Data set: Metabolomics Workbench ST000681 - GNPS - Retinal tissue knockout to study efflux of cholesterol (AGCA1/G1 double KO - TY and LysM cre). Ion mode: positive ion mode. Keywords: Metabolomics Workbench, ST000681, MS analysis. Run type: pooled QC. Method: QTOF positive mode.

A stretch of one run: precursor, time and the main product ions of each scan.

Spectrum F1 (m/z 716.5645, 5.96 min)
* 125.0003 / 25
* 184.0735 / 999
* 687.5755 / 11
* 705.5939 / 881

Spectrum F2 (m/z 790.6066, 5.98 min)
* 184.0729 / 200
* 369.3519 / 74
* 404.3873 / 34
* 603.5366 / 11
* 649.5188 / 19
* 729.5966 / 23
* 730.5982 / 18
* 732.5560 / 999
* 751.5773 / 21
* 770.5723 / 276
* 787.5964 / 29
* 788.5676 / 115
* 790.6031 / 330

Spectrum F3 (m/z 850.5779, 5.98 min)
* 184.0725 / 195
* 369.3506 / 129
* 404.3887 / 17
* 649.5115 / 14
* 732.5575 / 999
* 751.5915 / 11
* 770.5739 / 125
* 787.5989 / 15
* 788.5732 / 40
* 790.5964 / 285

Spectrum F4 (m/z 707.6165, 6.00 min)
* 124.9992 / 16
* 184.0732 / 999
* 185.0763 / 309
* 186.0775 / 123
* 705.3483 / 21

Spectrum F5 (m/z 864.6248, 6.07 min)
* 184.0732 / 158
* 185.0763 / 10
* 522.5243 / 12
* 540.5352 / 27
* 806.5719 / 999
* 808.5831 / 176
* 864.6273 / 224

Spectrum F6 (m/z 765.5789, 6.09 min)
* 184.0728 / 999
* 185.0764 / 75
* 339.2876 / 23
* 502.3308 / 20
* 524.3049 / 19
* 524.3364 / 19
* 575.5009 / 54
* 579.5367 / 91
* 580.5380 / 33
* 581.5042 / 23
* 623.5057 / 554
* 624.5094 / 283
* 758.5734 / 546
* 762.0992 / 18

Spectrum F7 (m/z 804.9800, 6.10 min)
* 124.9992 / 58
* 146.9800 / 12
* 166.0629 / 11
* 184.0732 / 999
* 184.8550 / 11
* 184.9624 / 11
* 185.0654 / 10
* 313.2739 / 17
* 478.3287 / 38
* 496.3429 / 58
* 526.3289 / 30
* 599.5072 / 30
* 621.4828 / 70
* 622.4897 / 106
* 745.4727 / 42
* 746.4816 / 117
* 782.5718 / 957

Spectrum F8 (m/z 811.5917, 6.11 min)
* 184.0723 / 97
* 185.0757 / 23
* 186.0768 / 14
* 600.5046 / 14
* 621.4849 / 91
* 622.4896 / 161
* 745.4811 / 62
* 746.4806 / 140
* 782.5707 / 289
* 804.5576 / 230
* 805.5547 / 999
* 806.5624 / 10
* 811.5943 / 258

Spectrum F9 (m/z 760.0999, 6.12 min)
* 86.0974 / 30
* 125.0000 / 70
* 184.0733 / 999
* 185.0757 / 449
* 186.0777 / 174
* 264.2709 / 19
* 497.3432 / 19
* 520.5109 / 23
* 682.5660 / 48
* 700.5692 / 17
* 757.1526 / 27
* 758.1539 / 69

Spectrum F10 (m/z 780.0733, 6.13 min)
* 146.9812 / 73
* 184.0733 / 380
* 185.0763 / 25
* 575.5038 / 112
* 597.4869 / 430
* 625.5127 / 60
* 721.4812 / 516
* 758.5690 / 454
* 759.5743 / 398
* 760.5781 / 636
* 766.5755 / 999

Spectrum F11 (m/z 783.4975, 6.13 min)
* 86.0975 / 32
* 124.9999 / 80
* 184.0730 / 999
* 184.8562 / 43
* 184.9610 / 51
* 185.0753 / 360
* 496.3399 / 31
* 497.3437 / 41
* 527.3312 / 22
* 597.4874 / 14
* 600.5053 / 17
* 721.4841 / 16
* 780.5550 / 39
* 781.0787 / 158

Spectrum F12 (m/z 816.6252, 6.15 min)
* 184.0734 / 227
* 737.4607 / 16
* 758.5711 / 999
* 785.5815 / 350
* 796.5804 / 301
* 816.6202 / 200

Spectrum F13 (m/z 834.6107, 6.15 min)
* 184.0735 / 338
* 185.0770 / 51
* 186.0776 / 19
* 758.5706 / 999
* 785.5799 / 130
* 796.5870 / 98
* 816.6188 / 174

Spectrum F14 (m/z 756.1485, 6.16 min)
* 124.9993 / 45
* 184.0717 / 999
* 184.9818 / 18
* 185.0858 / 119
* 186.0737 / 18
* 754.5332 / 55

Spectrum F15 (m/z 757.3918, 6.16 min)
* 124.9972 / 22
* 184.0733 / 999
* 185.0767 / 73
* 755.5881 / 29
* 755.6324 / 38

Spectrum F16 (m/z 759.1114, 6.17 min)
* 86.0977 / 58
* 104.1078 / 13
* 125.0001 / 123
* 166.0629 / 18
* 184.0733 / 999
* 184.8568 / 64
* 184.9622 / 47
* 185.0751 / 284
* 478.3302 / 14
* 496.3401 / 36
* 497.3441 / 31
* 502.3298 / 20
* 503.3326 / 15
* 576.5081 / 19
* 756.1568 / 37
* 756.5865 / 23
* 757.1552 / 108
* 757.5668 / 16

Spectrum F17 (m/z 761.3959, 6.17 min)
* 125.0001 / 32
* 184.0737 / 999
* 185.0765 / 356
* 186.0782 / 220
* 187.0808 / 34
* 758.5730 / 45
* 759.1483 / 47
* 759.5759 / 204

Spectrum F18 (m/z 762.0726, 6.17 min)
* 124.9995 / 28
* 184.0736 / 999
* 185.0767 / 423
* 186.0781 / 358
* 187.0807 / 60

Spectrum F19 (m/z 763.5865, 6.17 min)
* 184.0734 / 308
* 185.0768 / 147
* 186.0779 / 152
* 187.0805 / 40
* 761.5800 / 999
* 763.5839 / 498

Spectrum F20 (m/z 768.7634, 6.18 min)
* 184.0733 / 453
* 185.0772 / 100
* 186.0776 / 112
* 187.0816 / 34
* 188.0815 / 12
* 623.5060 / 15
* 627.5228 / 14
* 758.5710 / 99
* 759.1548 / 12
* 759.5815 / 143
* 760.1276 / 17
* 760.5794 / 142
* 761.5819 / 996
* 762.5807 / 999
* 763.5854 / 913
* 764.5371 / 19

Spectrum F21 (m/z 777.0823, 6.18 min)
* 184.0728 / 336
* 185.0751 / 41
* 186.0796 / 35
* 478.3318 / 74
* 502.3257 / 81
* 575.5043 / 16
* 627.5029 / 17
* 627.5248 / 12
* 758.5674 / 109
* 759.5715 / 218
* 760.5692 / 182
* 761.5741 / 881
* 762.5793 / 706
* 763.5823 / 753
* 764.5129 / 12
* 768.5853 / 999
* 769.5859 / 17

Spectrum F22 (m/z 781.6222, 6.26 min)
* 146.9822 / 13
* 184.0728 / 259
* 253.2527 / 12
* 327.2898 / 14
* 340.2869 / 15
* 576.5098 / 13
* 579.5363 / 999
* 597.4844 / 12
* 598.4892 / 66
* 623.5053 / 352
* 722.4766 / 81
* 746.5706 / 173
* 758.5698 / 12
* 764.5408 / 502

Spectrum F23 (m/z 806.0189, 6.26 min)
* 124.9994 / 41
* 146.9815 / 39
* 184.0733 / 999
* 185.0682 / 11
* 502.3320 / 24
* 504.3462 / 28
* 522.3542 / 52
* 601.5172 / 80
* 623.5002 / 249
* 747.4941 / 336
* 784.5864 / 897
* 785.5880 / 39
* 786.5963 / 20
* 803.9996 / 26

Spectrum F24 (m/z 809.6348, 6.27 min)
* 86.0971 / 21
* 124.9994 / 46
* 184.0726 / 999
* 185.0750 / 323
* 522.3581 / 17
* 523.3593 / 23
* 601.5148 / 19
* 623.5054 / 58
* 747.4965 / 69
* 784.5873 / 41
* 806.5720 / 243
* 807.0096 / 121

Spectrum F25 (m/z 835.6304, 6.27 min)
* 184.0731 / 999
* 185.0760 / 165
* 809.5900 / 710
* 832.9460 / 36

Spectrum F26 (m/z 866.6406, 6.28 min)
* 184.0722 / 183
* 606.5554 / 33
* 808.5859 / 999
* 835.6050 / 238
* 858.6026 / 550
* 866.6370 / 247

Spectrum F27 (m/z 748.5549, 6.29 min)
* 184.0733 / 744
* 185.0766 / 136
* 186.0780 / 56
* 359.2588 / 224
* 361.2742 / 144
* 388.2608 / 89
* 390.2784 / 141
* 482.2673 / 20
* 575.5054 / 387
* 607.5087 / 157
* 716.5264 / 182
* 731.6069 / 999
* 746.1852 / 24

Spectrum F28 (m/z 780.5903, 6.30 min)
* 146.9816 / 14
* 184.0736 / 298
* 185.0762 / 40
* 186.0786 / 15
* 359.2580 / 65
* 361.2767 / 37
* 388.2622 / 18
* 390.2786 / 40
* 575.5043 / 47
* 597.4819 / 70
* 607.5107 / 47
* 716.5295 / 14
* 721.4744 / 85
* 731.6047 / 133
* 748.4879 / 13
* 748.5731 / 999
* 758.5676 / 23
* 759.5748 / 30

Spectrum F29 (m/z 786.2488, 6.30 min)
* 86.0973 / 18
* 124.9996 / 43
* 184.0728 / 999
* 185.0753 / 411
* 186.0772 / 197
* 597.4879 / 24
* 721.4810 / 31
* 748.5724 / 84
* 780.5701 / 197
* 784.0837 / 104

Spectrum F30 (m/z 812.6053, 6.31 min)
* 184.0734 / 321
* 185.0765 / 107
* 186.0782 / 88
* 187.0804 / 14
* 627.5296 / 76
* 753.4822 / 27
* 787.5965 / 999
* 812.6027 / 978

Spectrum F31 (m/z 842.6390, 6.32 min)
* 184.0737 / 166
* 784.5851 / 999
* 820.5881 / 210
* 842.6375 / 261

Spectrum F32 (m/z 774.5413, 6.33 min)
* 184.0727 / 285
* 185.0746 / 75
* 186.0768 / 27
* 313.2743 / 104
* 599.5031 / 999
* 740.5228 / 701

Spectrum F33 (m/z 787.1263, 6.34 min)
* 124.9992 / 29
* 184.0726 / 999
* 185.0755 / 374
* 186.0769 / 233
* 187.0799 / 25
* 599.5055 / 140
* 740.5260 / 128
* 774.5949 / 603
* 784.5881 / 21
* 785.0800 / 49

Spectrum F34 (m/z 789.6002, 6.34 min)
* 184.0726 / 305
* 185.0756 / 110
* 186.0765 / 96
* 187.0804 / 17
* 772.5836 / 15
* 786.5928 / 268
* 787.5958 / 999
* 789.6020 / 532

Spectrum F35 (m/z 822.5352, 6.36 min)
* 184.0728 / 483
* 185.0753 / 27
* 186.0765 / 10
* 763.4671 / 37
* 796.5864 / 999
* 807.5744 / 13

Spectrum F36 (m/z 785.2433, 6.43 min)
* 86.0973 / 14
* 124.9997 / 37
* 184.0729 / 999
* 185.0754 / 247
* 497.3417 / 12
* 601.5207 / 42
* 742.5762 / 59
* 783.0878 / 77

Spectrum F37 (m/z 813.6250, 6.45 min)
* 184.0731 / 496
* 185.0766 / 139
* 186.0774 / 65
* 628.5389 / 22
* 811.0152 / 13
* 811.6066 / 999

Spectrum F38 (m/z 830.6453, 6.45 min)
* 184.0733 / 210
* 185.0765 / 22
* 186.0788 / 15
* 625.5189 / 11
* 647.4997 / 99
* 743.5795 / 33
* 771.4954 / 117
* 772.5868 / 999
* 811.6034 / 109
* 813.6125 / 854

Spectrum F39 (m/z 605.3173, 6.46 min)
* 117.0106 / 133
* 141.1242 / 11
* 147.1207 / 16
* 175.1339 / 21
* 233.1797 / 7
* 343.1396 / 15
* 347.1774 / 17
* 403.2387 / 17
* 425.3119 / 60
* 425.3311 / 33
* 442.2667 / 8
* 442.3352 / 43
* 442.3610 / 14
* 570.4778 / 10
* 573.4623 / 6
* 575.3054 / 344
* 603.3734 / 9
* 605.3133 / 999

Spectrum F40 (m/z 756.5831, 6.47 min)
* 146.9813 / 95
* 184.0734 / 126
* 266.2848 / 32
* 279.2669 / 29
* 364.2606 / 222
* 385.2748 / 639
* 508.2823 / 28
* 551.5023 / 152
* 573.4852 / 318
* 607.5092 / 146
* 697.4778 / 542
* 730.5208 / 28
* 731.6078 / 28
* 748.5283 / 999
* 754.1473 / 26

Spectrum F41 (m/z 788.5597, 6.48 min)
* 146.9824 / 21
* 184.0731 / 75
* 185.0763 / 21
* 186.0774 / 18
* 551.5064 / 49
* 573.4843 / 111
* 605.4919 / 33
* 647.4987 / 10
* 697.4751 / 179
* 729.4832 / 147
* 748.5270 / 47
* 756.5541 / 968
* 788.5681 / 999

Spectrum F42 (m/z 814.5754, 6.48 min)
* 146.9819 / 17
* 184.0734 / 133
* 185.0777 / 40
* 186.0779 / 39
* 573.4847 / 17
* 605.4930 / 41
* 629.5507 / 20
* 631.5099 / 54
* 697.4733 / 41
* 729.4819 / 202
* 748.5376 / 18
* 755.4974 / 227
* 756.5524 / 307
* 758.5690 / 39
* 788.5652 / 999
* 811.9871 / 15

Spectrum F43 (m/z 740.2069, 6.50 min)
* 67.0622 / 212
* 146.9828 / 471
* 184.0719 / 176
* 500.5063 / 869
* 599.4936 / 634
* 599.5096 / 951
* 660.6155 / 999

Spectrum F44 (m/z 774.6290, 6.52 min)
* 184.0733 / 999
* 185.0764 / 183
* 186.0778 / 73
* 385.2741 / 172
* 390.2772 / 82
* 633.5222 / 65
* 768.5902 / 615
* 772.1211 / 32

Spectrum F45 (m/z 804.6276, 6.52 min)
* 184.0731 / 354
* 185.0771 / 32
* 186.0778 / 12
* 385.2753 / 45
* 390.2751 / 17
* 633.5259 / 14
* 746.5927 / 78
* 774.5189 / 19
* 774.5910 / 999

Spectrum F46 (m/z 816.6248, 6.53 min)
* 125.0003 / 18
* 184.0734 / 590
* 185.0759 / 11
* 627.5370 / 10
* 633.5197 / 15
* 757.5133 / 59
* 758.5692 / 54
* 760.5726 / 34
* 810.6019 / 999

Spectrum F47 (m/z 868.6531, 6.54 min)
* 184.0729 / 216
* 633.5206 / 16
* 757.5113 / 87
* 758.5754 / 50
* 760.5814 / 40
* 768.5911 / 11
* 810.6014 / 999
* 816.5905 / 994
* 868.6514 / 176

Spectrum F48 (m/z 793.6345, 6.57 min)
* 184.0733 / 969
* 185.0758 / 136
* 652.5380 / 45
* 760.5848 / 69
* 770.5997 / 999
* 791.0630 / 23

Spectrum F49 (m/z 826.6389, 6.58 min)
* 184.0730 / 166
* 768.5927 / 127
* 770.6031 / 13
* 793.5912 / 353
* 822.6046 / 999
* 826.6448 / 80

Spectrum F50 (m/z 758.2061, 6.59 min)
* 124.9996 / 23
* 184.0728 / 999
* 185.0758 / 148
* 266.2861 / 21
* 279.2696 / 18
* 361.2748 / 215
* 364.2627 / 113
* 583.5086 / 76
* 706.5256 / 15
* 724.5309 / 351
* 740.6160 / 39
* 756.1990 / 34

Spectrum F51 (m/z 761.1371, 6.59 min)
* 86.0972 / 37
* 124.9997 / 85
* 166.0622 / 12
* 184.0726 / 999
* 184.8555 / 34
* 184.9610 / 41
* 185.0746 / 260
* 496.3394 / 30
* 497.3427 / 25
* 504.3427 / 13
* 505.3484 / 12
* 578.5205 / 14
* 758.1569 / 23
* 758.6152 / 60
* 759.1654 / 96

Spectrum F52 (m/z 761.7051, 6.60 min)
* 86.0970 / 32
* 124.9994 / 83
* 184.0724 / 999
* 184.8559 / 67
* 184.9635 / 43
* 185.0742 / 357
* 479.3318 / 13
* 496.3395 / 34
* 497.3429 / 46
* 504.3409 / 14
* 505.3475 / 19
* 578.5203 / 30
* 759.1639 / 187

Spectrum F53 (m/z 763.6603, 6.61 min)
* 124.9996 / 22
* 184.0733 / 999
* 185.0761 / 431
* 186.0776 / 312
* 187.0802 / 42
* 761.1633 / 56

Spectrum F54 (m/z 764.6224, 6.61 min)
* 184.0733 / 999
* 185.0764 / 480
* 186.0778 / 439
* 187.0808 / 94
* 579.5357 / 968
* 762.1625 / 40

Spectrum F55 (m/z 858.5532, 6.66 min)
* 125.0004 / 12
* 184.0732 / 320
* 524.3729 / 15
* 550.3256 / 12
* 602.3073 / 10
* 651.5369 / 11
* 653.5442 / 17
* 674.5236 / 26
* 675.5229 / 151
* 760.5845 / 16
* 771.6061 / 11
* 798.5233 / 38
* 799.5139 / 211
* 800.6069 / 45
* 834.6036 / 999
* 855.8496 / 13

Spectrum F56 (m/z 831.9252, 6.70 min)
* 146.9808 / 33
* 184.0730 / 116
* 341.3044 / 15
* 489.2385 / 13
* 627.5327 / 59
* 649.5160 / 671
* 770.6077 / 135
* 772.5656 / 11
* 773.5075 / 715
* 798.6015 / 591
* 810.5947 / 21
* 811.5883 / 10
* 811.6201 / 12
* 828.6154 / 999
* 829.9317 / 27

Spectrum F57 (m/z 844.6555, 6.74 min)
* 184.0730 / 222
* 786.6013 / 999
* 810.5994 / 41
* 811.5986 / 13
* 820.6184 / 112
* 821.6257 / 589
* 832.5829 / 57
* 833.5833 / 18
* 844.6495 / 262

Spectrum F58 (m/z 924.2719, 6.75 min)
* 184.0730 / 121
* 355.0709 / 60
* 359.0239 / 14
* 371.1021 / 71
* 429.0862 / 49
* 445.1176 / 41
* 786.5981 / 999
* 787.5916 / 13
* 820.6326 / 18
* 821.6255 / 173
* 844.6456 / 189
* 860.6156 / 840
* 860.6949 / 20
* 889.2314 / 24
* 924.2650 / 181

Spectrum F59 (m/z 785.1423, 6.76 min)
* 184.0739 / 406
* 185.0762 / 15
* 577.5195 / 364
* 718.5069 / 14
* 718.5753 / 999

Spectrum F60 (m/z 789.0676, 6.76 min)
* 86.0979 / 11
* 125.0004 / 35
* 184.0737 / 999
* 185.0767 / 296
* 186.0782 / 131
* 187.0806 / 14
* 525.3759 / 13
* 786.0972 / 14
* 787.0940 / 22

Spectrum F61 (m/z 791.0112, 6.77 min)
* 125.0012 / 26
* 184.0736 / 875
* 185.0771 / 302
* 186.0781 / 213
* 187.0823 / 28
* 787.0824 / 14
* 787.5950 / 12
* 787.6257 / 12
* 788.6107 / 999

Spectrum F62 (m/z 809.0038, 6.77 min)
* 124.9995 / 17
* 146.9816 / 20
* 184.0736 / 999
* 185.0755 / 37
* 186.0774 / 25
* 603.5355 / 16
* 604.5384 / 20
* 625.5141 / 69
* 626.5216 / 94
* 749.5046 / 81
* 750.5112 / 142
* 786.5937 / 76
* 787.6002 / 16
* 788.6102 / 322
* 789.6126 / 602
* 790.6139 / 302
* 791.6221 / 247
* 807.0869 / 14

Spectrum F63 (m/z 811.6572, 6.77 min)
* 86.0980 / 21
* 124.9998 / 56
* 184.0734 / 999
* 184.9612 / 35
* 185.0757 / 250
* 524.3723 / 28
* 525.3760 / 28
* 527.3333 / 12
* 628.5400 / 11
* 809.0216 / 117

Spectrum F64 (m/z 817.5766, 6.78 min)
* 125.0005 / 30
* 184.0742 / 767
* 185.0769 / 169
* 524.3705 / 13
* 525.3765 / 15
* 811.6080 / 999

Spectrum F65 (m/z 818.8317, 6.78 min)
* 184.0739 / 314
* 185.0785 / 23
* 502.3294 / 14
* 506.3597 / 26
* 760.5978 / 16
* 810.6035 / 109
* 811.6069 / 999

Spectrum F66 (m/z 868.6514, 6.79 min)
* 184.0739 / 144
* 627.5413 / 16
* 649.5188 / 190
* 773.5034 / 211
* 810.6029 / 843
* 811.6100 / 67
* 818.6061 / 63
* 832.5860 / 999
* 868.6476 / 218

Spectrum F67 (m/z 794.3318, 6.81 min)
* 184.0742 / 999
* 651.5359 / 37
* 652.5333 / 88
* 653.5443 / 603
* 774.6031 / 950
* 792.0708 / 26

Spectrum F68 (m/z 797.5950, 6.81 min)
* 184.0744 / 999
* 185.0776 / 105
* 608.5731 / 24
* 625.5148 / 84
* 653.5442 / 171
* 749.5088 / 109
* 750.5154 / 24
* 774.6051 / 22
* 786.6038 / 771
* 787.6061 / 193
* 794.6075 / 905
* 795.0883 / 25

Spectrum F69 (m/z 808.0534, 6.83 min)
* 146.9825 / 85
* 184.0745 / 147
* 465.2380 / 21
* 502.3318 / 18
* 506.3600 / 16
* 603.5353 / 200
* 625.5187 / 743
* 749.5120 / 999
* 786.6060 / 59
* 787.6075 / 47
* 788.6124 / 21
* 797.6124 / 40
* 798.0898 / 11
* 805.5774 / 154
* 805.6639 / 38
* 806.0035 / 29
* 806.0747 / 115

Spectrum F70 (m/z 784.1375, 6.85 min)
* 184.0727 / 999
* 185.0756 / 65
* 361.2721 / 245
* 378.2771 / 142
* 484.2831 / 26
* 597.5245 / 88
* 720.5870 / 497
* 738.5446 / 856
* 782.0925 / 24

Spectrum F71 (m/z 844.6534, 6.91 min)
* 125.0000 / 12
* 184.0730 / 490
* 524.3733 / 19
* 629.5560 / 10
* 786.6019 / 999
* 812.6186 / 779
* 844.6428 / 402

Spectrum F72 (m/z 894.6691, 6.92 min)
* 184.0714 / 139
* 786.6005 / 999
* 812.6182 / 155
* 836.6138 / 199
* 844.6340 / 353
* 876.6774 / 18

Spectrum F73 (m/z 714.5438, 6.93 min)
* 135.1150 / 9
* 263.2448 / 23
* 280.2991 / 15
* 293.2857 / 18
* 337.2746 / 496
* 378.2777 / 240
* 441.3117 / 12
* 452.3197 / 17
* 460.2804 / 32
* 551.5093 / 35
* 573.5273 / 122
* 603.5338 / 787
* 696.5486 / 10
* 712.2802 / 16
* 714.5429 / 999

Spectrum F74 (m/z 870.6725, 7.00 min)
* 184.0734 / 108
* 746.6053 / 27
* 812.6163 / 999
* 870.6699 / 265
